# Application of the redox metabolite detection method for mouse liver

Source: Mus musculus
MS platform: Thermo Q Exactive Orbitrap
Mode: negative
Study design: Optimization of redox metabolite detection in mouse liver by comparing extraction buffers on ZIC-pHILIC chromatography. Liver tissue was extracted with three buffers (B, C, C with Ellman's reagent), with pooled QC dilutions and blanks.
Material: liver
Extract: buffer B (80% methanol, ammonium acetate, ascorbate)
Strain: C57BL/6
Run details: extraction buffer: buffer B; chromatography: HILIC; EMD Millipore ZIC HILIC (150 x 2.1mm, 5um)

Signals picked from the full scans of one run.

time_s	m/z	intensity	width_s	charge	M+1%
17	116.929	1.6e6	44	-	-
36	91.022	8.8e5	47	-	-
36	121.030	3.2e5	15	-	-
49	121.030	3.3e5	12	-	-
49	76.970	2.4e5	18	-	-
50	94.981	2.4e6	11	-	-
50	115.076	3.9e5	81	-	-
50	89.024	2.8e5	24	-	-
55	100.986	2.1e5	65	-	-
65	94.981	2.4e6	12	-	-
67	86.000	2.1e5	60	-	-
79	91.022	9.3e5	39	-	-
79	121.030	3.7e5	14	-	-
80	76.970	2.2e5	29	-	-
80	146.966	1.7e5	72	-	-
86	89.024	2.8e5	11	-	-
92	94.981	2.5e6	32	-	-
98	116.960	1.4e5	352	-	-
100	115.076	3.6e5	11	-	-
101	121.030	3.2e5	15	-	-
103	91.022	8.6e5	6	1	3
104	865.509	2.7e5	9	1	60
104	465.305	2.2e5	7	-	-
106	885.555	3.9e6	9	1	54
106	834.533	8.9e5	10	1	52
106	810.534	8.9e5	10	1	51
106	747.522	6.6e5	9	1	46
106	806.503	4.0e5	9	1	45
106	883.540	3.6e5	9	1	56
106	782.503	2.8e5	9	1	46
106	404.761	2.6e5	7	2	56
106	819.522	2.5e5	9	1	52
106	416.761	2.3e5	7	2	47
106	773.539	2.2e5	9	1	42
106	745.507	2.2e5	9	1	46
106	817.507	1.6e5	9	1	52
107	459.294	1.7e5	7	1	40
107	857.525	9.0e5	9	1	49
107	833.523	2.7e5	9	-	-
107	861.556	1.5e5	9	1	53
109	762.513	1.6e6	16	1	48
109	788.526	3.2e5	16	1	57
109	239.060	1.7e5	22	-	-
110	866.561	1.4e6	18	1	54
110	298.943	1.3e6	7	1	5
110	766.545	7.0e5	30	-	-
110	738.511	6.6e5	19	1	47
110	135.971	5.6e5	7	-	-
110	714.512	2.3e5	27	-	-
110	790.544	2.0e5	19	1	59
110	892.576	1.6e5	16	1	57
111	327.233	5.2e5	10	1	23
112	279.233	1.6e6	13	1	21
112	842.562	1.5e6	21	1	48
112	870.592	4.2e5	33	1	51
112	303.233	3.6e5	12	1	25
112	284.268	2.5e5	15	-	-
112	301.217	1.4e5	10	1	21
112	817.548	1.4e5	16	-	-
113	818.560	2.8e6	25	1	48
113	844.576	6.8e5	22	1	43
113	121.030	3.2e5	31	-	-
113	894.591	2.0e5	28	1	68
113	840.546	2.0e5	18	1	49
114	254.221	1.8e5	18	1	5
115	255.233	5.7e6	16	1	17
115	374.245	8.9e5	11	1	23
115	846.593	6.1e5	42	1	48
115	767.548	3.7e5	27	-	-
115	816.544	2.9e5	16	-	-
115	792.545	1.7e5	19	1	48
115	277.217	1.5e5	12	1	19
116	821.578	4.8e5	39	1	30
119	820.574	1.2e6	39	-	-
119	599.321	2.5e5	15	1	34
121	619.292	3.4e5	12	1	33
121	89.024	2.8e5	19	-	-
121	385.224	1.6e5	9	1	19
122	524.278	1.4e5	13	-	-
122	135.971	6.3e5	13	-	-
122	478.294	1.9e5	15	-	-
123	480.310	3.5e5	16	1	30
123	500.278	1.5e5	13	1	31
124	230.997	2.4e5	9	1	10
125	498.290	6.8e5	12	1	29
125	201.023	3.9e5	10	1	8
125	582.343	3.0e5	15	-	-
126	321.044	7.7e5	9	1	16
126	584.358	7.4e5	18	-	-
126	437.268	1.5e5	15	1	22
126	604.327	1.4e5	16	1	33
128	171.139	1.7e6	13	1	10
128	452.279	4.7e5	16	1	27
128	409.237	4.5e5	15	1	20
128	580.327	4.0e5	15	1	31
128	512.269	3.3e5	15	-	-
128	585.362	2.6e5	16	1	20
128	435.252	1.5e5	14	1	26
129	556.327	1.9e6	16	1	29
136	242.176	1.5e5	7	1	19
137	514.285	1.2e6	12	1	29
137	76.970	2.4e5	72	-	-
138	398.102	3.5e5	9	1	23
139	153.020	1.7e5	10	-	-
140	215.020	7.5e5	7	1	10
140	221.038	3.1e5	6	1	14
140	228.015	2.4e5	7	1	11
142	135.971	7.2e5	24	-	-
143	94.981	2.7e6	54	-	-
146	172.098	9.8e5	7	1	8
146	115.076	8.5e5	12	1	7
146	254.698	4.0e5	6	3	29
146	89.024	2.8e5	31	-	-
146	428.112	2.0e5	5	1	24
146	344.036	1.4e5	6	2	27
147	414.097	1.2e6	4	1	18
147	399.086	1.4e5	4	1	17
148	240.051	3.0e5	6	1	11
148	206.082	2.8e5	6	-	-
148	201.041	2.4e5	6	-	-
148	202.109	2.4e5	6	-	-
148	412.117	2.3e5	5	1	20
152	172.991	3.4e5	10	1	8
155	94.981	2.3e6	5	-	-
160	185.009	1.2e6	12	1	8
163	135.971	8.1e5	20	-	-
163	256.046	2.3e5	15	1	11
163	158.082	1.7e5	18	-	-
164	101.024	3.5e5	14	1	6
167	236.048	1.7e5	18	-	-
169	91.022	1.0e6	109	-	-
169	89.024	3.0e5	23	-	-
172	115.076	4.0e5	26	-	-
172	188.986	2.1e5	12	-	-
174	428.112	2.6e5	21	-	-
175	398.102	3.9e5	20	1	22
179	94.981	2.6e6	24	-	-
179	76.970	2.6e5	33	-	-
181	157.014	8.3e6	14	1	7
181	121.030	5.4e5	48	1	10
184	105.019	3.0e5	18	-	-
188	174.041	2.4e5	17	1	7
188	129.019	1.3e5	72	-	-
191	76.970	2.3e5	8	-	-
191	117.056	1.8e5	18	-	-
193	121.041	1.0e6	15	1	6
193	215.020	9.4e5	14	1	10
193	152.983	3.4e5	11	1	11
196	187.025	2.1e6	15	1	7
196	144.067	7.5e5	11	1	7
196	414.097	5.6e5	21	1	18
197	111.009	2.5e5	18	-	-
202	89.024	3.1e5	20	-	-
203	94.981	2.6e6	11	-	-
203	134.047	3.9e5	17	-	-
203	183.066	2.9e5	14	1	8
205	135.971	9.5e5	35	-	-
205	203.020	1.3e5	20	-	-
208	152.983	1.9e5	8	-	-
209	87.045	2.4e5	139	-	-
212	94.981	2.7e6	8	-	-
212	135.030	2.5e5	21	-	-
214	124.988	4.8e5	8	-	-
214	76.970	2.5e5	8	-	-
218	115.076	3.8e5	98	-	-
220	185.009	2.8e7	18	1	8
220	94.981	2.8e6	12	-	-
220	91.022	9.3e5	15	-	-
220	152.983	6.1e5	18	1	7
220	393.008	1.3e5	11	1	13
223	135.971	5.1e5	6	-	-
224	185.001	1.4e5	11	-	-
226	269.987	1.3e5	19	1	11
227	76.970	2.9e5	39	-	-
227	115.040	1.4e5	480	-	-
235	175.025	4.8e5	17	1	8
235	87.009	1.9e5	24	-	-
236	156.030	1.3e5	23	-	-
238	103.004	6.5e5	11	-	-
238	89.024	2.9e5	6	-	-
241	75.009	1.6e6	12	-	-
241	103.040	5.5e5	18	-	-
242	103.004	7.2e5	11	1	5
246	121.030	3.1e5	12	-	-
247	94.981	3.0e6	23	-	-
247	134.047	2.8e5	27	-	-
249	89.024	4.0e5	11	-	-
250	91.022	8.2e5	12	-	-
255	89.024	5.1e5	8	1	4
255	121.030	3.2e5	35	-	-
255	100.986	2.4e5	44	-	-
256	218.104	3.7e5	21	-	-
262	94.981	3.0e6	21	-	-
270	166.018	6.5e5	9	1	6
274	91.022	9.0e5	18	-	-
276	166.018	8.0e5	6	-	-
277	145.051	2.7e5	21	-	-
280	181.051	3.1e5	21	1	10
285	186.041	1.8e5	23	-	-
286	76.970	2.9e5	24	-	-
